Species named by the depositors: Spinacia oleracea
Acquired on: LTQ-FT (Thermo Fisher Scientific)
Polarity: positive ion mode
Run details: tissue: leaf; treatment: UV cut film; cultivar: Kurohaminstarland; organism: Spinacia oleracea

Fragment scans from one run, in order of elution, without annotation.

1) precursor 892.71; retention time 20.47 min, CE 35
```
(871.11 100)
(868.56 87)
(866.88 20)
(861.03 32)
(856.26 37)
(854.55 35)
(747.63 29)
```

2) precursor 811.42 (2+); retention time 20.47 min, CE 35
```
(1223.52 3)
(1222.45 8)
(1221.43 9)
(1166.45 4)
(1165.45 14)
(1164.42 21)
(1066.39 6)
(1065.37 9)
(995.47 3)
(994.40 5)
(794.00 3)
(793.18 8)
(788.06 16)
(737.38 17)
(736.53 100)
(728.63 3)
(727.64 7)
(723.55 3)
(722.64 19)
(680.97 10)
(680.05 66)
(671.11 2)
(666.99 3)
(666.07 21)
(538.28 2)
(456.27 2)
(439.10 2)
(308.19 3)
```

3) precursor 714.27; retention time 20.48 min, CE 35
```
(698.18 30)
(696.99 100)
(689.29 22)
(685.43 62)
(678.37 25)
(360.16 26)
```

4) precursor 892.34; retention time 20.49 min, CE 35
```
(876.35 16)
(871.90 16)
(871.05 100)
(870.34 16)
(869.02 28)
(856.66 34)
(854.54 16)
(815.52 15)
(747.59 18)
```

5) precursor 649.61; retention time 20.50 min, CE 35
```
(634.72 17)
(633.76 100)
(561.03 11)
(473.00 10)
(396.28 13)
(360.07 12)
```

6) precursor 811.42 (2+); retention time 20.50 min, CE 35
```
(1223.52 5)
(1222.52 13)
(1221.47 15)
(1166.47 6)
(1165.42 24)
(1164.41 24)
(1136.46 3)
(1067.48 3)
(1066.46 10)
(1065.37 16)
(995.43 5)
(994.41 8)
(793.89 4)
(793.12 13)
(788.91 7)
(788.04 23)
(737.03 99)
(736.30 83)
(728.57 4)
(727.69 9)
(723.12 14)
(722.44 18)
(680.91 24)
(680.06 100)
(666.51 28)
(665.80 19)
(658.08 3)
(308.16 5)
```

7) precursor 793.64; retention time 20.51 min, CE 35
```
(774.44 100)
(770.29 50)
(764.35 75)
(753.71 55)
(750.85 81)
(747.97 66)
(689.48 74)
(360.04 60)
```

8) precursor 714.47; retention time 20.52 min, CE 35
```
(697.77 76)
(696.77 100)
(695.33 36)
(685.49 48)
(678.31 37)
(561.09 43)
```

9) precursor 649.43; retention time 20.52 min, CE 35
```
(635.17 15)
(633.87 100)
(623.29 8)
(561.31 28)
(473.03 11)
```

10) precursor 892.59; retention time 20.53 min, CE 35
```
(876.09 30)
(871.10 100)
(868.35 35)
(866.76 29)
(863.06 25)
(764.89 39)
(748.35 49)
(747.55 49)
```

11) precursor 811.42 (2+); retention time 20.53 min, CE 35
```
(1222.45 15)
(1221.44 18)
(1166.55 8)
(1165.49 24)
(1164.49 35)
(1066.41 10)
(1065.39 15)
(995.48 5)
(994.38 6)
(794.03 8)
(793.17 13)
(788.39 19)
(787.74 13)
(780.33 4)
(737.86 5)
(736.92 100)
(736.24 88)
(728.38 6)
(727.64 14)
(723.33 8)
(722.59 31)
(681.40 4)
(680.46 78)
(679.70 55)
(666.53 22)
(665.78 23)
(439.21 4)
(308.26 5)
```

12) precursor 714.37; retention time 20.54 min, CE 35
```
(699.85 36)
(697.07 100)
(695.27 34)
(685.59 24)
(560.97 33)
```

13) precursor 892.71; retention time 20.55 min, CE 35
```
(870.97 76)
(868.60 100)
(866.71 36)
(861.18 39)
(856.58 36)
(797.14 34)
(748.01 55)
(396.35 38)
(360.10 45)
```

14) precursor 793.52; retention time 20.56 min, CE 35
```
(774.25 100)
(772.41 36)
(768.77 23)
(761.74 21)
(750.91 36)
(747.85 46)
```

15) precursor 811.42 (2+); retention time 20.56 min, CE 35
```
(1223.55 2)
(1222.47 7)
(1221.48 7)
(1166.55 4)
(1165.48 13)
(1164.41 17)
(1066.46 5)
(1065.39 8)
(995.32 3)
(994.32 4)
(794.04 3)
(793.11 7)
(789.00 3)
(788.02 16)
(737.42 15)
(736.54 100)
(728.48 2)
(727.68 6)
(723.22 6)
(722.48 14)
(680.93 15)
(680.01 60)
(671.50 2)
(666.51 12)
(665.73 11)
(538.29 2)
(456.27 2)
(308.24 2)
```

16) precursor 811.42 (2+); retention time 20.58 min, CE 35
```
(1223.49 3)
(1222.48 7)
(1221.50 11)
(1166.59 5)
(1165.51 13)
(1164.46 21)
(1066.36 7)
(1065.32 9)
(995.27 3)
(994.34 5)
(794.09 4)
(793.12 7)
(788.78 6)
(788.03 12)
(779.21 2)
(737.44 16)
(736.57 100)
(728.58 3)
(727.67 7)
(723.48 4)
(722.55 16)
(682.09 2)
(680.50 47)
(679.71 36)
(671.12 3)
(666.11 25)
(421.18 2)
(308.17 3)
```

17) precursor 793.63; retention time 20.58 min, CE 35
```
(774.52 100)
(772.31 99)
(753.61 82)
(747.86 50)
(360.03 43)
```

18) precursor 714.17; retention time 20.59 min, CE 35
```
(697.05 100)
(689.52 22)
(678.12 19)
```

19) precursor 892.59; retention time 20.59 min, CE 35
```
(871.09 100)
(868.89 86)
(864.67 28)
(860.50 26)
(796.73 38)
(747.54 34)
```

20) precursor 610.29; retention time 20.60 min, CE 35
```
(592.29 3)
(591.43 2)
(578.18 9)
(577.21 22)
(560.23 2)
(449.21 25)
(448.15 100)
(437.27 4)
(436.10 10)
(434.15 3)
(404.26 2)
(398.21 27)
(397.21 96)
(380.17 2)
(369.19 2)
(368.14 13)
(366.20 4)
(365.21 12)
(348.14 2)
(337.05 1)
(336.09 3)
(322.11 1)
(236.20 10)
(224.17 3)
(196.12 2)
(195.05 18)
(192.18 2)
(174.14 4)
```

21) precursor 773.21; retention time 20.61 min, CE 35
```
(756.49 2)
(755.36 4)
(754.32 4)
(640.88 9)
(622.93 1)
(610.92 2)
(604.98 1)
(593.20 1)
(578.20 2)
(558.15 1)
(491.09 1)
(478.93 9)
(478.05 1)
(461.27 7)
(449.15 6)
(443.38 2)
(383.18 1)
(359.23 4)
(317.18 100)
(302.03 11)
(301.21 1)
(273.08 1)
```

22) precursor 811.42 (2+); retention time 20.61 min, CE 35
```
(1359.50 2)
(1223.47 3)
(1222.45 10)
(1221.44 10)
(1166.45 3)
(1165.45 17)
(1164.39 16)
(1067.47 2)
(1066.37 5)
(1065.35 8)
(995.39 4)
(994.41 6)
(793.93 6)
(793.11 6)
(788.44 11)
(787.69 10)
(737.47 27)
(736.57 100)
(728.14 5)
(727.35 2)
(723.38 4)
(722.55 15)
(680.98 13)
(680.05 71)
(671.23 2)
(666.96 5)
(666.11 19)
(308.19 3)
```

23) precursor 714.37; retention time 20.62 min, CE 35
```
(697.13 100)
(695.10 24)
(689.28 34)
(678.48 55)
(360.12 23)
```

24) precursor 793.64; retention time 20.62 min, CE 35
```
(774.38 100)
(773.18 41)
(764.59 46)
(750.58 44)
(747.98 88)
(747.18 42)
(360.01 39)
```

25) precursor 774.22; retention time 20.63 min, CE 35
```
(756.25 44)
(753.59 50)
(746.53 13)
(734.99 16)
(726.38 15)
(713.69 11)
(686.99 22)
(676.70 10)
(641.44 33)
(639.37 19)
(635.55 15)
(612.23 23)
(598.31 100)
(596.22 16)
(594.17 11)
(559.21 11)
(558.05 16)
(482.04 28)
(479.18 17)
(450.16 15)
(449.34 11)
(376.13 15)
(318.01 60)
(317.06 98)
(303.12 36)
(302.50 23)
(254.98 11)
(226.26 11)
```

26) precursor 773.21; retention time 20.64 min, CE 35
```
(755.31 2)
(754.36 3)
(746.03 3)
(736.52 1)
(682.75 1)
(680.45 2)
(645.11 2)
(641.05 10)
(640.41 2)
(629.78 2)
(611.05 3)
(594.57 1)
(592.22 1)
(503.33 3)
(491.19 1)
(479.02 8)
(461.10 4)
(449.12 7)
(383.30 2)
(359.22 6)
(329.18 1)
(317.08 100)
(302.08 10)
(301.06 2)
(285.29 1)
```

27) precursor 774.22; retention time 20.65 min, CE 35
```
(756.32 19)
(755.18 6)
(753.95 48)
(731.14 22)
(715.75 17)
(714.96 14)
(700.72 6)
(699.16 6)
(698.46 11)
(664.00 8)
(662.00 6)
(641.90 18)
(621.11 12)
(612.31 8)
(598.13 11)
(579.17 9)
(557.76 7)
(546.11 7)
(479.96 11)
(462.02 7)
(450.26 8)
(408.50 8)
(384.00 7)
(359.24 23)
(318.26 49)
(316.99 100)
(303.22 17)
(302.25 7)
```

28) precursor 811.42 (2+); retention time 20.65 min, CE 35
```
(1223.56 5)
(1222.46 11)
(1221.43 9)
(1166.43 5)
(1165.49 21)
(1164.45 24)
(1066.55 7)
(1065.46 13)
(995.43 4)
(994.41 4)
(794.00 5)
(793.06 7)
(789.03 4)
(788.36 11)
(787.73 6)
(780.23 4)
(737.89 5)
(736.95 100)
(736.24 57)
(727.74 14)
(723.39 5)
(722.64 25)
(680.91 20)
(680.06 86)
(666.52 15)
(665.83 16)
(456.09 3)
(308.18 3)
```

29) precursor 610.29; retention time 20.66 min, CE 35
```
(592.27 3)
(591.35 3)
(578.23 9)
(577.20 23)
(449.14 24)
(448.14 99)
(437.13 3)
(436.03 14)
(434.15 4)
(413.23 2)
(404.09 2)
(398.26 25)
(397.23 100)
(380.02 2)
(369.14 3)
(368.13 12)
(366.28 5)
(365.21 15)
(348.30 2)
(337.25 2)
(336.24 2)
(237.31 1)
(236.18 10)
(224.18 3)
(196.17 1)
(195.21 18)
(192.17 2)
(174.28 3)
```

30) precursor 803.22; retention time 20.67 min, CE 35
```
(789.07 1)
(729.39 1)
(670.80 4)
(641.23 3)
(640.53 1)
(509.10 4)
(508.50 1)
(491.14 3)
(479.22 8)
(413.20 1)
(389.11 8)
(347.16 100)
(332.03 12)
(331.09 2)
(317.18 2)
```
